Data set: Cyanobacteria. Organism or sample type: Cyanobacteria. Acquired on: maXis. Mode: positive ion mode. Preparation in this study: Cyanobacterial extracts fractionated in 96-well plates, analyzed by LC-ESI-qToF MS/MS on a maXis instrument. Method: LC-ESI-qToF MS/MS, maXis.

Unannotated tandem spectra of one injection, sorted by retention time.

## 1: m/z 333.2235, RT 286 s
246.160:100 287.164:12 207.099:11 331.185:9 247.162:9 313.172:8 275.115:8 205.083:7 218.091:7 269.107:7 302.082:7 191.103:7 188.075:6 288.165:6 315.070:5 206.122:5 224.083:5 245.145:5 206.091:5 229.065:5 153.099:5 228.119:5

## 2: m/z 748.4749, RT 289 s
436.266:100 320.145:80 306.129:29 406.255:22 437.273:22 291.124:22 331.156:20 321.150:18 488.234:18 489.232:16 349.167:16 404.238:15 261.119:14 438.222:14 250.106:13 576.293:12 506.245:12 268.081:12 229.072:11 264.154:11 335.135:10 316.065:10

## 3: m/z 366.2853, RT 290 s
144.101:100 348.250:50 167.145:40 292.228:35 142.085:30 223.166:19 247.085:19 49.066:17 251.119:15 279.179:15 229.071:14 109.103:13 262.120:13 136.003:13 320.195:13 241.116:13 96.056:13 146.104:13 164.036:13 336.674:12 126.089:12 331.114:12

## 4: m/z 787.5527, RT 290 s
404.240:100 406.255:78 405.243:25 407.258:19 388.246:5 166.082:4 222.109:3 250.103:2

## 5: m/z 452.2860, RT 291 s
250.105:100 251.108:30 334.124:30 228.121:29 386.227:28 252.118:27 166.085:23 164.066:22 298.120:21 154.081:17 325.171:17 404.245:16 432.231:15 450.252:15 178.086:13 266.129:13 109.098:12 357.207:12 366.249:12 367.664:12 373.052:12 403.246:12

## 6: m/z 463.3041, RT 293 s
267.167:100 381.199:82 268.171:26 337.210:18 348.139:18 446.251:16 382.201:14 266.141:10 288.115:10 331.183:9 349.143:8 301.117:8 353.991:8 219.112:7 184.058:7 304.133:7 166.059:7 417.133:7 191.142:7 267.132:7 275.201:7 381.125:7

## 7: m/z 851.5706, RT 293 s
250.105:100 436.264:45 320.147:31 298.126:27 251.108:23 422.247:18 450.247:18 452.258:17 268.116:17 437.270:16 306.132:14 252.121:14 166.084:14 451.252:12 307.140:11 164.066:10 283.096:8 406.256:8 404.238:7 228.119:7 288.107:7 453.256:7

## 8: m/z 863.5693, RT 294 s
464.263:100 267.169:64 463.277:62 348.145:41 381.199:30 250.102:28 466.281:28 306.133:27 465.265:19 649.335:18 166.081:17 228.119:16 382.197:16 298.123:15 553.936:15 422.252:14 268.113:14 404.237:14 302.087:14 269.175:13 386.232:12 450.241:12

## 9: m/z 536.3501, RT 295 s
306.129:100 250.104:42 307.137:39 404.234:20 284.077:11 491.309:10 251.788:10 388.249:9 149.066:9 221.101:9 446.226:9 267.141:9 320.143:9 533.294:9 253.157:8 490.348:8 206.854:8 519.273:8 133.107:8 269.106:8 293.128:8 121.049:8

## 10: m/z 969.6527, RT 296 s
349.169:100 331.156:75 367.178:36 291.126:24 543.298:23 309.136:20 251.096:19 659.394:19 332.161:19 269.104:18 665.396:16 350.169:15 355.187:15 229.074:15 503.265:14 641.376:14 368.182:13 259.081:12 335.146:10 310.138:9 257.110:9 623.366:9

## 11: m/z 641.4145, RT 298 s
333.204:100 334.206:25 207.099:23 315.191:16 287.162:12 316.194:9 206.127:9 247.129:8 229.077:7 235.128:4 246.160:4 355.180:4 195.097:3 331.156:3 173.092:3 331.188:3 223.129:3 257.116:3 288.167:3 208.100:3 131.044:2 320.717:2

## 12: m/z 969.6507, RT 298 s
349.171:100 331.158:45 543.296:37 367.174:34 350.172:29 641.378:26 373.164:25 251.094:24 291.126:22 544.299:22 269.105:21 503.279:21 337.174:20 211.067:20 270.106:20 365.169:18 307.137:17 553.347:16 287.119:16 332.165:15 659.382:15 665.405:15

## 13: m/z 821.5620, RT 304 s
420.271:100 250.105:56 422.252:53 406.256:39 436.267:36 166.083:31 320.147:30 421.274:29 423.252:20 404.240:20 268.113:19 251.109:18 228.122:15 306.128:14 407.258:13 437.268:9 405.243:8 164.068:8 424.259:7 321.147:6 182.081:6 222.112:6

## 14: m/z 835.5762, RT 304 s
436.266:100 320.147:77 420.271:33 250.104:23 437.269:23 422.252:17 421.277:11 166.084:11 321.148:9 438.269:9 306.129:8 423.252:7 418.256:7 283.103:7 454.258:6 404.236:6 180.097:5 269.125:5 164.068:4 278.096:4 236.129:4 378.222:4

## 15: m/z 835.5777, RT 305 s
320.147:100 436.266:91 422.251:36 420.271:26 437.270:22 250.105:19 321.148:14 166.084:11 438.272:10 418.256:8 421.282:5 322.156:5 402.261:5 182.086:4 403.257:4 419.253:4 306.136:4 251.112:3 376.208:3 339.099:3 178.084:3 222.111:3

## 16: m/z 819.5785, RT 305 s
422.249:100 404.239:83 420.270:75 436.266:69 406.255:67 250.106:64 320.146:38 437.268:37 166.084:28 405.245:25 418.257:23 421.274:20 423.252:17 251.106:15 268.116:13 228.122:11 321.152:11 222.109:10 164.069:10 407.256:9 283.103:8 419.258:7

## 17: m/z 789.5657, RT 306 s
404.240:100 406.255:97 436.265:50 405.246:46 320.145:35 407.265:29 390.257:24 420.273:21 376.244:21 236.131:15 250.106:15 422.251:12 251.102:12 180.108:12 437.263:12 319.990:11 121.050:11 408.262:11 461.172:11 648.347:11 244.077:10 561.583:10

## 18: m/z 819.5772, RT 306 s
436.265:100 404.239:90 406.258:64 250.106:53 320.146:49 422.252:48 420.269:37 405.244:33 437.270:31 423.256:25 321.148:20 418.255:19 419.258:18 407.253:14 222.111:13 421.276:13 166.083:11 180.105:10 204.110:10 306.133:9 268.116:7 142.092:7

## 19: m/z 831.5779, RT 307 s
436.267:100 320.147:64 418.255:39 420.271:36 422.248:28 437.268:24 250.105:18 321.150:16 376.218:12 421.277:11 166.085:10 419.265:8 434.253:8 420.231:8 222.108:6 438.279:6 180.103:6 178.085:6 423.261:6 322.155:5 434.286:5 278.101:5

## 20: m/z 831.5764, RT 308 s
436.266:100 320.146:49 250.103:14 420.277:14 437.268:11 166.084:10 420.245:8 421.272:8 434.251:8 418.251:8 419.254:7 251.113:7 321.151:6 421.242:6 278.104:5 623.497:5 222.116:5 422.250:4 223.089:4 563.245:4 376.215:4 234.202:4

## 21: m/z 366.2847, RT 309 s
364.244:100 167.145:12 144.099:8 147.063:7 348.253:7 350.168:6 351.200:6 327.171:6 122.112:6 152.074:6 290.090:6 100.076:5 363.164:5 281.181:5 280.071:5 337.185:5 354.160:5 240.931:5 292.927:5 320.924:5 154.017:5 212.900:5

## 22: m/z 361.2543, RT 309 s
281.184:100 223.006:93 315.147:93 205.038:80 181.084:73 259.132:72 299.204:72 359.216:72 253.918:70 203.150:69 181.164:68 312.154:65 341.942:65 230.129:63 252.117:63 250.105:61 291.111:59 227.105:56 263.094:56 207.092:55 261.135:54 239.097:52

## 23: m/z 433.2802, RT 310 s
320.147:100 278.101:34 306.132:10 418.258:9 321.150:8 305.136:8 338.176:7 376.211:7 236.123:7 290.142:6 180.100:6 181.049:6 264.138:6 351.181:5 431.274:5 390.192:5 156.034:4 159.048:4 234.113:4 416.264:4 355.202:4 298.151:4

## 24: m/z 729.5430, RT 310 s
376.245:100 377.248:25 422.251:20 166.082:17 250.105:17 306.132:13 251.102:12 222.105:10 378.249:8 320.150:8 404.236:7 331.186:7 418.227:6 434.018:6 349.168:6 395.197:6 420.219:6 295.128:6 167.086:5 229.068:5 360.162:5 380.225:5

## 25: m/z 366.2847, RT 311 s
364.244:100 172.036:8 301.218:8 348.265:7 282.140:7 201.040:7 284.078:7 319.122:7 259.177:6 348.152:6 250.111:6 183.033:6 205.024:6 245.082:6 350.227:6 142.818:6 155.143:6 281.131:6 309.134:6 327.226:6 244.095:6 259.120:6

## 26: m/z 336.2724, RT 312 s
334.237:100 142.085:83 175.150:70 76.886:60 290.207:59 334.203:59 109.105:54 193.161:53 221.066:53 165.161:52 105.075:51 166.092:51 117.069:50 247.139:49 115.058:47 224.068:47 144.097:46 254.070:46 316.192:45 147.097:44 227.078:44 275.204:44

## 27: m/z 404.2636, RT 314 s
367.266:100 250.105:71 383.255:58 368.272:57 255.140:50 146.106:46 144.103:45 166.086:44 180.070:44 275.204:43 226.128:38 206.165:38 160.109:36 231.189:36 292.140:34 375.269:34 59.034:34 222.105:34 103.143:33 278.036:33 290.145:33 319.154:33

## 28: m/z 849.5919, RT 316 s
436.265:100 264.119:54 265.123:33 437.269:24 154.086:21 180.100:21 297.121:16 320.138:15 250.103:14 685.250:13 807.974:11 513.349:11 138.050:10 418.292:10 155.093:10 236.127:10 91.893:10 141.046:10 235.123:10 263.129:10 409.160:10 222.073:9

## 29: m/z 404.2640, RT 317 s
401.287:100 384.255:95 171.118:76 322.923:72 211.060:71 266.079:71 175.079:70 402.218:70 209.113:68 245.191:65 192.202:64 243.030:64 372.130:62 238.044:60 257.108:59 250.127:58 367.266:58 383.246:58 393.138:58 229.080:56 324.922:55 161.098:52

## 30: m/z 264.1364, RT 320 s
222.075:100 180.097:48 220.121:31 153.965:29 155.141:26 216.103:26 154.086:25 240.178:25 105.998:24 156.830:24 241.122:24 155.013:24 254.102:22 261.133:22 167.019:21 172.033:21 201.042:21 262.246:21 246.895:20 134.050:20 125.023:19 262.165:19

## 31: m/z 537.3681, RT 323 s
306.134:100 250.103:81 264.118:66 436.261:56 251.108:55 336.172:54 252.105:48 166.085:44 148.040:40 294.140:40 164.069:38 405.261:35 223.116:35 202.068:33 257.060:33 283.104:33 419.180:33 318.102:33 167.993:32 228.119:32 519.231:32 94.075:31

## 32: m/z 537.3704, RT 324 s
250.104:100 283.100:35 166.085:30 507.498:29 251.113:23 336.180:23 228.118:23 186.082:22 261.042:22 535.281:20 195.088:19 281.097:19 436.269:19 340.104:19 525.997:19 282.127:19 306.132:19 137.059:18 238.039:18 154.085:17 420.513:17 494.507:17

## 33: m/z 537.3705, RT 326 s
306.132:100 250.106:94 253.100:77 251.103:67 341.838:65 155.071:59 424.202:57 161.062:55 323.091:55 320.150:54 164.069:53 166.085:53 215.091:53 337.173:53 411.288:53 490.681:52 322.090:51 226.095:50 228.120:48 159.129:47 220.939:47 222.118:47

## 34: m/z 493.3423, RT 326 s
264.120:100 250.103:57 365.218:37 370.125:37 288.923:35 306.130:33 105.089:30 140.065:29 167.086:26 365.788:26 397.113:26 266.127:26 107.087:25 195.836:25 291.155:25 392.038:25 408.203:25 418.257:25 421.269:24 329.132:23 464.215:23 142.083:23

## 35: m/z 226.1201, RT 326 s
154.085:100 144.103:18 142.087:13 165.093:10 147.048:9 163.937:9 182.079:9 173.123:9 127.054:8 198.241:8 139.054:8 114.059:8 154.011:8 197.024:8 204.095:8 193.047:7 80.970:7 184.098:7 191.103:7 150.117:7 166.084:7 180.105:7

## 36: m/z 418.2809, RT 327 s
226.109:100 381.280:62 279.162:47 250.107:44 306.129:44 159.122:35 376.208:33 227.111:32 397.270:31 416.243:29 228.114:28 269.158:28 415.275:28 264.118:25 384.036:23 114.053:23 382.283:22 330.104:22 415.208:22 210.104:22 235.048:20 292.682:20

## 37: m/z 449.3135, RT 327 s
447.226:100 275.146:96 398.439:91 270.125:80 289.101:74 211.065:70 205.050:66 326.088:66 338.158:66 406.231:66 111.040:64 173.034:64 433.185:64 247.101:63 324.093:63 250.106:61 401.252:61 206.110:60 153.028:59 383.171:59 235.134:57 250.173:57

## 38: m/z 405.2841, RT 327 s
344.182:100 133.987:87 163.099:77 210.060:71 361.035:69 150.054:66 283.270:66 327.239:66 350.163:66 293.960:65 221.105:64 216.926:62 179.003:61 365.134:61 387.245:60 325.187:58 364.701:58 327.182:57 386.231:57 171.068:55 196.040:53 237.115:52

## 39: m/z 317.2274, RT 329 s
315.192:100 315.215:88 299.201:88 119.085:59 281.184:56 250.100:56 269.197:42 137.057:35 225.126:34 95.087:32 146.111:29 263.183:28 211.007:26 129.068:25 201.064:25 201.125:25 253.195:25 133.100:24 235.244:24 117.070:24 187.116:24 160.994:23

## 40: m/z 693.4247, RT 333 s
494.259:100 361.247:92 250.112:86 649.353:85 566.277:78 395.295:73 650.366:72 508.146:71 360.143:63 174.075:62 289.133:62 317.198:62 485.239:62 343.164:61 522.111:61 604.956:61 225.046:59 379.178:59 164.069:58 245.094:58 337.207:58 573.730:58

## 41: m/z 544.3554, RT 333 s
250.105:100 317.209:84 318.209:17 498.489:11 251.108:9 144.107:8 252.106:7 302.123:7 406.271:6 541.273:6 198.040:6 257.060:6 293.217:6 186.952:6 129.069:6 329.909:6 248.088:5 316.245:5 281.130:5 319.226:5 232.921:5 140.072:5

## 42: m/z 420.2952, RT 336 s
418.257:100 306.127:54 250.107:22 251.113:15 166.084:14 228.120:14 388.229:8 369.203:7 345.957:6 222.154:6 142.089:6 180.102:6 265.122:6 181.129:6 284.145:6 288.901:6 165.103:6 344.208:6 162.140:5 242.887:5 193.075:5 336.221:5

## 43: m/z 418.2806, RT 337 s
250.102:100 306.126:57 304.117:43 373.165:43 227.116:37 269.155:37 236.124:35 416.287:33 330.068:25 355.153:25 381.288:24 397.197:23 318.216:21 394.204:21 52.050:21 200.123:21 173.014:20 181.108:20 415.269:20 416.711:20 129.063:20 261.148:20

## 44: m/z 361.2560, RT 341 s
250.107:100 269.107:44 249.048:34 129.031:34 193.081:34 353.194:34 338.659:32 299.121:32 318.163:31 358.721:31 229.106:31 359.227:31 349.073:29 347.250:28 269.142:28 342.236:27 292.920:26 226.955:26 263.101:26 282.066:24 339.220:24 359.151:24

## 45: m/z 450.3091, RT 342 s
306.132:100 448.216:40 307.131:20 166.085:18 448.258:15 278.102:13 204.101:12 307.100:10 215.109:9 221.105:8 432.272:8 305.185:8 205.082:8 135.114:7 163.008:7 350.271:7 167.094:7 271.176:7 308.137:7 144.099:7 192.180:7 211.167:7

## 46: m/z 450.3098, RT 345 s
306.132:100 307.133:15 432.272:9 166.083:6 222.108:6 164.069:5 308.134:5 221.104:4 253.093:4 448.227:4 448.262:3 144.100:2 220.093:2 433.274:2 233.149:2 434.288:2 402.247:2

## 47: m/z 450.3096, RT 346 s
306.131:100 307.133:14 432.269:11 166.084:7 308.140:7 448.220:7 222.110:7 164.068:5 448.263:5 278.102:4 276.120:4 305.133:4 221.103:4 253.087:4 244.967:4 222.145:3 250.101:3 433.280:3 371.177:3 232.930:3 105.068:3 194.086:3

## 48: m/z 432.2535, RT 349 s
397.251:100 250.106:64 144.102:58 147.082:58 402.230:57 264.120:54 225.076:53 396.249:53

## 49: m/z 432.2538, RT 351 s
396.250:100

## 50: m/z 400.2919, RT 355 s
276.118:100 366.267:31 266.137:29 333.039:26 193.075:25 138.091:22 265.102:22 208.069:22 380.259:20 383.109:20 142.085:20 211.068:19 152.197:18 248.310:17 258.853:17 306.211:17 116.070:16 309.171:16 144.104:16 267.137:16 381.276:16 143.093:15

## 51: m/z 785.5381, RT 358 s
404.239:100 276.121:35 405.242:29 390.257:27 408.234:22 420.206:16 406.239:15 422.247:11 391.266:10 277.124:9 278.129:9 419.189:9 250.106:8 251.112:7 385.195:6 421.284:6 249.047:6 403.187:6 268.124:6 410.231:6 697.772:6 340.650:6

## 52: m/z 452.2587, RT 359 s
228.053:100 302.091:84 284.079:75 210.044:71 246.065:47 230.074:35 378.207:32 306.135:30 138.021:28 450.276:26 396.206:25 136.005:24 196.028:24 128.986:22 389.142:22 192.834:21 270.102:21 322.179:21 222.073:20 156.138:19 164.084:19 182.008:19

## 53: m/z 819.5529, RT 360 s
390.261:100 452.231:28 284.079:19 458.247:19 409.164:14 450.282:9 302.091:8 391.151:8 391.261:8 453.233:7 256.083:6 410.168:6 222.111:6 228.052:6 210.043:5 757.519:5 246.063:5 274.092:4 437.195:4 285.081:4 306.131:4 559.304:3

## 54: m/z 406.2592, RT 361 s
387.252:100 387.752:37 388.257:32 404.240:14 276.124:11 154.120:9 303.172:9 285.167:8 397.267:7 360.184:7 205.086:7 389.170:7 396.257:7 165.123:6 378.744:6 224.026:6 379.754:6 138.022:6 219.103:6 374.209:6 389.233:6 144.101:6

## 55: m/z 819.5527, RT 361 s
390.260:100 458.247:20 284.081:17 452.231:16 450.282:12 409.164:10 302.090:9 256.085:7 453.275:6 637.410:6 451.290:6 636.912:5 228.053:5 166.082:5 453.230:5 757.531:5 450.219:4 306.130:4 391.270:4 391.158:4 222.112:4 637.914:4

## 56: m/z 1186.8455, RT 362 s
452.231:100 819.503:77 409.164:74 820.503:36 453.235:30 390.261:25 391.152:21 821.512:12 410.167:12 470.242:11 284.080:7 302.089:7 392.156:7 437.197:6 471.243:5 454.234:4 411.166:4 458.250:4 284.110:4 302.123:4 823.497:4 413.161:4

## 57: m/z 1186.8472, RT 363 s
452.231:100 819.502:92 409.164:68 820.505:37 390.261:24 453.232:23 391.154:20 410.166:15 470.244:15 821.510:13 437.194:5 825.521:5 471.245:5 302.092:5 284.115:5 454.237:4 302.125:4 458.246:4 823.491:4 284.080:4 392.154:4 448.217:4

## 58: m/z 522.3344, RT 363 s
406.182:100 266.133:31 407.183:28 408.187:17 503.275:8 520.337:8 324.078:7 322.168:7 316.319:7 169.080:7 306.054:6 354.174:6 475.286:6 63.026:6 293.121:6 264.118:6 282.038:6 176.068:6 223.096:6 314.206:6 362.154:6 116.068:5

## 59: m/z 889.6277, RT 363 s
522.303:100 406.183:96 523.304:35 390.260:34 407.186:23 524.308:7 520.217:7 391.264:7 504.290:6 324.072:5 260.019:5 278.032:4 408.186:4 521.219:4 222.109:4 321.152:3 223.093:3 266.133:3 352.106:3 526.236:3 353.145:2

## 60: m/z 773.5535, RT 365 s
406.235:100 407.238:24 390.259:16 404.241:14 408.235:10 405.237:8 276.120:7 771.484:7 406.178:4 391.263:3 409.241:3 387.264:2

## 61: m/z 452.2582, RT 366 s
306.131:100 228.056:94 246.062:72 284.082:65 210.042:62 302.094:50 128.987:44 307.133:42 450.279:42 136.006:39 198.042:33 444.266:32 395.205:30 390.262:28 266.064:27 380.209:27 303.097:26 350.266:24 384.266:24 137.010:24 154.016:24 311.148:24

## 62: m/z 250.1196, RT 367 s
221.102:100 220.113:91 204.118:83 211.248:83 198.096:81 145.815:78 239.068:76 160.011:75 224.074:75 248.141:73 136.011:70 169.003:68 211.103:68 217.072:68 245.094:68 134.977:67 180.990:65 183.068:64 113.959:62 154.966:62 138.035:57 140.060:57

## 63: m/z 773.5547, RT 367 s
406.235:100 404.240:44 390.261:37 407.240:29 771.489:24 408.232:17 276.120:16 405.244:10 406.186:8 409.239:6 391.264:6 226.949:4 222.107:4 221.022:4 277.122:4 282.119:4 387.190:3 350.323:3 592.893:3 424.723:3 407.139:3 218.164:3
